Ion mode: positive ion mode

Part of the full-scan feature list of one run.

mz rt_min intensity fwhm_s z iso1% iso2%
606.264 16.30 8.4e3 7 - - -
609.540 16.30 8.3e3 6 2 108 -
610.745 16.30 5.1e3 6 2 121 -
609.855 16.30 4.8e3 6 - - -
610.249 16.30 3.9e3 5 - - -
608.172 16.30 3.8e3 5 - - -
612.252 16.30 2.8e3 5 - - -
606.835 16.30 9.7e2 7 - - -
612.044 16.30 8.2e2 5 - - -
612.741 16.30 5.3e2 5 - - -
613.243 16.30 1.9e2 6 - - -
612.544 16.30 1.8e2 6 - - -
611.360 16.30 1.5e2 7 - - -
680.295 16.30 1.5e2 7 1 66 -
641.286 16.32 5.7e2 8 - - -
674.280 16.32 3.1e2 8 1 34 -
712.283 16.32 1.9e2 7 - - -
713.274 16.32 1.5e2 4 - - -
622.272 16.33 6.4e2 9 - - -
606.656 16.33 5.0e2 4 - - -
638.267 16.33 4.8e2 8 - - -
694.279 16.33 2.2e2 8 1 60 -
667.272 16.33 2.0e2 8 1 61 -
648.311 16.33 1.6e2 5 - - -
664.305 16.33 1.4e2 6 - - -
655.266 16.34 1.7e3 9 1 44 29
623.279 16.34 1.1e3 8 1 35 13
671.263 16.34 3.6e2 9 1 59 -
705.270 16.34 1.6e2 6 1 52 -
696.288 16.34 1.4e2 7 - - -
639.271 16.35 2.2e3 8 1 41 -
651.272 16.35 1.2e3 8 1 42 17
689.271 16.35 4.1e2 8 1 40 19
637.260 16.35 2.7e2 10 - - -
654.266 16.35 1.6e2 10 - - -
621.266 16.35 4.2e2 10 - - -
607.990 16.36 8.1e3 5 - - -
567.429 16.37 1.4e2 5 1 44 -
585.438 16.38 1.9e3 5 1 43 11
605.265 16.38 8.8e2 9 - - -
931.523 16.38 5.4e2 6 1 53 20
335.249 16.39 1.4e2 5 - - -
926.566 16.40 7.6e2 6 1 57 20
780.539 16.42 1.4e2 10 1 50 39
744.568 16.43 1.5e2 4 - - -
700.544 16.48 1.3e2 7 1 48 -
612.493 16.54 1.4e2 6 - - -
345.236 16.60 3.4e2 8 1 23 10
147.928 16.61 3.1e2 36 - - -
750.501 16.65 2.2e2 3 1 42 -
571.423 16.65 1.5e2 4 1 45 -
377.208 16.65 1.4e2 6 1 26 -
391.271 16.66 1.8e3 5 1 33 -
149.019 16.67 3.1e2 5 1 12 -
279.152 16.67 1.7e2 5 - - -
371.304 16.70 8.0e2 5 1 27 6
149.928 16.78 3.2e2 35 - - -
559.424 16.88 1.5e2 4 1 41 -
738.503 16.89 2.3e2 3 1 49 -
764.515 16.94 2.1e3 3 1 45 -
769.473 16.94 5.1e2 3 1 49 15
541.380 16.94 1.4e2 3 - - -
792.547 16.95 4.3e2 7 1 52 -
855.388 16.95 4.1e2 9 - - -
853.386 16.95 3.7e2 9 - - -
831.557 16.95 1.3e2 4 - - -
585.433 16.95 5.5e3 7 1 48 -
335.249 16.95 5.6e2 9 - - -
307.218 16.95 5.3e2 7 - - -
790.531 16.95 3.6e2 7 1 55 -
834.556 16.96 1.6e2 6 - - -
848.571 16.97 1.6e2 5 1 43 -
567.429 16.99 6.4e2 7 1 43 10
336.252 17.00 1.6e2 9 - - -
788.514 17.01 2.0e2 7 1 48 -
856.390 17.01 1.7e2 9 1 29 -
854.394 17.01 1.8e2 9 - - -
338.327 17.02 2.0e3 3 - - -
339.335 17.02 6.8e2 4 1 18 -
766.522 17.03 2.8e2 6 1 23 -
785.449 17.03 2.2e2 5 1 51 23
501.347 17.03 1.4e2 9 1 37 -
738.466 17.04 1.5e2 5 1 52 -
606.272 17.06 1.7e2 7 - - -
613.469 17.13 1.6e3 17 1 45 -
954.598 17.15 8.2e2 21 1 52 -
959.554 17.15 2.5e2 17 1 58 22
575.601 17.16 4.0e2 4 1 46 11
101.066 17.17 6.3e2 38 - - -
557.591 17.17 6.2e2 4 1 42 10
615.477 17.20 2.0e2 17 - - -
956.604 17.20 1.7e2 13 1 39 -
147.928 17.27 3.4e2 47 - - -
149.928 17.34 3.4e2 47 - - -
956.605 17.35 1.3e2 9 - - -
587.453 17.44 1.7e3 4 1 44 10
766.530 17.44 1.2e3 4 1 46 14
309.233 17.44 2.1e2 3 1 24 6
857.407 17.44 2.0e2 4 1 44 -
787.460 17.44 1.4e2 4 1 67 27
855.402 17.45 1.9e2 4 - - -
613.467 17.50 3.9e3 5 1 47 11
335.248 17.50 6.8e2 5 1 25 -
595.461 17.50 3.4e2 4 1 50 12
820.578 17.50 3.0e2 4 1 40 13
881.420 17.50 2.9e2 5 1 50 99
818.563 17.50 2.7e2 3 1 48 -
529.376 17.50 1.4e2 4 - - -
813.477 17.50 1.4e2 5 1 63 34
798.504 17.50 1.5e2 4 1 31 -
792.546 17.51 1.3e3 6 1 52 17
766.503 17.54 1.9e2 6 1 44 -
102.124 17.59 4.4e2 5 1 11 -
144.979 17.60 2.2e2 12 - - -
103.955 17.60 1.4e2 13 - - -
606.272 17.66 1.5e2 15 - - -
955.601 17.70 2.0e2 17 1 42 -
429.363 17.72 2.1e2 5 - - -
933.506 17.80 1.3e3 3 - - -
893.472 17.80 1.0e3 2 1 52 25
935.528 17.80 7.1e2 3 - - -
937.552 17.80 2.9e2 3 - - -
907.448 17.80 2.6e2 2 - - -
961.552 17.81 2.9e3 2 1 39 14
975.523 17.81 2.8e3 3 1 59 39
780.536 17.81 1.9e3 2 1 52 11
613.469 17.81 1.2e3 3 1 27 24
732.546 17.81 1.2e3 3 1 45 -
756.539 17.81 1.1e3 2 1 54 -
758.550 17.81 8.9e2 2 - - -
111.014 17.81 8.7e2 4 - - -
754.528 17.81 8.4e2 3 1 44 -
101.964 17.81 7.6e2 3 - - -
965.519 17.81 5.6e2 2 2 87 -
142.988 17.81 5.3e2 3 - - -
614.471 17.81 5.0e2 5 1 55 -
112.014 17.81 4.7e2 4 - - -
939.580 17.81 4.0e2 2 - - -
141.984 17.81 4.0e2 3 - - -
967.514 17.81 4.0e2 3 - - -
114.957 17.81 3.8e2 3 - - -
982.624 17.81 2.9e2 2 - - -
100.960 17.81 2.9e2 4 - - -
834.475 17.81 2.6e2 4 - - -
802.521 17.81 1.6e2 5 - - -
778.534 17.81 1.4e2 2 - - -
959.549 17.82 2.6e3 3 1 58 -
497.236 17.82 1.6e3 3 2 61 -
100.504 17.82 1.2e3 5 - - -
498.237 17.82 1.1e3 3 2 57 -
184.978 17.82 1.0e3 4 - - -
1039.496 17.82 8.3e2 2 1 57 67
659.348 17.82 8.2e2 3 - - -
291.881 17.82 7.5e2 2 - - -
250.856 17.82 6.7e2 2 - - -
293.878 17.82 6.5e2 2 - - -
140.990 17.82 5.9e2 3 - - -
186.977 17.82 5.9e2 3 1 21 -
252.852 17.82 5.1e2 2 - - -
1141.413 17.82 3.5e2 2 - - -
1143.412 17.82 3.5e2 2 1 64 59
101.506 17.82 2.9e2 4 - - -
549.200 17.82 2.8e2 2 2 60 -
993.487 17.82 2.5e2 3 - - -
335.144 17.82 2.4e2 3 - - -
372.786 17.82 2.3e2 2 - - -
370.788 17.82 2.1e2 2 - - -
548.700 17.82 2.0e2 2 - - -
525.198 17.82 2.0e2 2 - - -
394.729 17.82 1.8e2 3 - - -
133.975 17.82 1.6e2 4 - - -
484.220 17.82 1.5e2 3 2 66 -
265.884 17.82 1.5e2 2 - - -
185.985 17.82 1.5e2 3 - - -
526.697 17.82 1.4e2 2 - - -
313.895 17.82 1.4e2 5 - - -
605.657 17.82 1.4e2 2 - - -
143.953 17.83 1.2e3 4 - - -
145.952 17.83 7.3e2 3 - - -
115.960 17.83 7.3e2 7 - - -
138.975 17.83 4.7e2 6 - - -
117.959 17.83 4.4e2 5 - - -
100.011 17.83 2.4e2 7 - - -
274.895 17.83 1.8e2 3 - - -
267.891 17.83 1.7e2 4 - - -
103.959 17.83 1.5e2 5 - - -
223.984 17.84 1.7e2 6 - - -
182.958 17.85 5.0e2 5 1 21 -
154.964 17.85 4.4e2 9 1 21 -
125.963 17.85 2.5e2 8 - - -
137.963 17.85 2.4e2 9 - - -
496.237 17.85 2.0e2 6 2 67 -
178.988 17.85 2.0e2 8 - - -
140.949 17.86 4.8e2 10 - - -
108.961 17.86 1.4e2 8 - - -
135.925 17.88 1.8e2 3 - - -
131.928 17.89 3.8e2 3 - - -
133.927 17.89 3.3e2 3 - - -
174.953 17.89 2.7e2 3 - - -
172.954 17.89 2.3e2 3 - - -
182.970 17.94 3.5e2 3 - - -
139.961 17.94 1.4e2 22 - - -
114.961 17.98 1.8e2 26 - - -
113.956 18.01 9.2e2 31 - - -
258.872 18.01 2.0e2 7 - - -
158.957 18.02 4.6e2 43 - - -
258.876 18.02 1.9e2 7 - - -
111.968 18.02 1.7e2 18 - - -
246.855 18.03 4.3e2 18 1 13 -
142.959 18.04 1.6e2 53 - - -
287.880 18.05 3.2e2 20 1 15 -
259.850 18.07 1.9e2 20 - - -
130.965 18.12 2.0e2 21 - - -
186.955 18.16 2.3e2 18 - - -
139.961 18.31 1.5e2 35 - - -
186.963 18.71 2.4e2 11 - - -
186.964 19.21 2.4e2 37 - - -
